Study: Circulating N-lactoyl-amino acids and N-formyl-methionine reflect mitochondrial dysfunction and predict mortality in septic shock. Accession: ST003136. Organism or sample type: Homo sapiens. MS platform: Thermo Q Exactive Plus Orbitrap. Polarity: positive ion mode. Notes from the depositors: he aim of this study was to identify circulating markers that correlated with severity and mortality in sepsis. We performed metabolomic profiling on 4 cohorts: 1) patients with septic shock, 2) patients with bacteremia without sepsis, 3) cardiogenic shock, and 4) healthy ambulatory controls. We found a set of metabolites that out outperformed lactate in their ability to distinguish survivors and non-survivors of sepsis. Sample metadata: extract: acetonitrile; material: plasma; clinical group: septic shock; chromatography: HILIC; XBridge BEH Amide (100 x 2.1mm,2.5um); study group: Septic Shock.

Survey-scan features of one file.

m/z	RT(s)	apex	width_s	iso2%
118.086	849	1.2e6	43	-
231.066	849	2.4e5	42	-
337.142	849	1.8e5	129	-
114.066	849	1.8e5	86	-
318.939	849	1.6e5	37	-
191.073	849	1.6e5	43	-
313.983	849	1.4e5	26	-
295.190	849	1.4e5	5	-
263.056	849	1.2e5	124	-
430.161	849	9.8e4	142	-
165.021	849	8.4e4	47	-
152.071	849	6.8e4	171	-
259.061	849	6.5e4	47	-
167.037	849	5.9e4	34	-
250.988	849	5.9e4	14	-
261.077	849	5.7e4	91	-
194.118	850	3.2e5	13	-
229.050	850	2.9e5	37	-
189.058	850	1.5e5	54	-
364.142	850	6.3e4	20	-
134.118	853	1.2e5	22	-
445.160	853	9.1e4	11	-
299.258	854	6.6e4	5	-
185.081	854	5.8e4	13	-
172.133	855	1.1e5	11	-
217.107	855	1.0e5	14	-
126.066	855	8.0e4	63	-
241.070	855	7.7e4	13	-
155.070	855	6.6e4	83	-
109.101	855	6.1e4	17	-
108.056	855	5.7e4	18	-
122.081	857	1.1e6	384	-
276.196	857	1.0e6	7	-
114.091	857	4.5e5	204	-
120.056	857	1.9e5	16	-
122.071	857	1.6e5	12	-
339.264	857	1.3e5	7	-
316.188	857	1.1e5	8	-
128.107	857	8.9e4	191	-
137.071	857	7.8e4	21	-
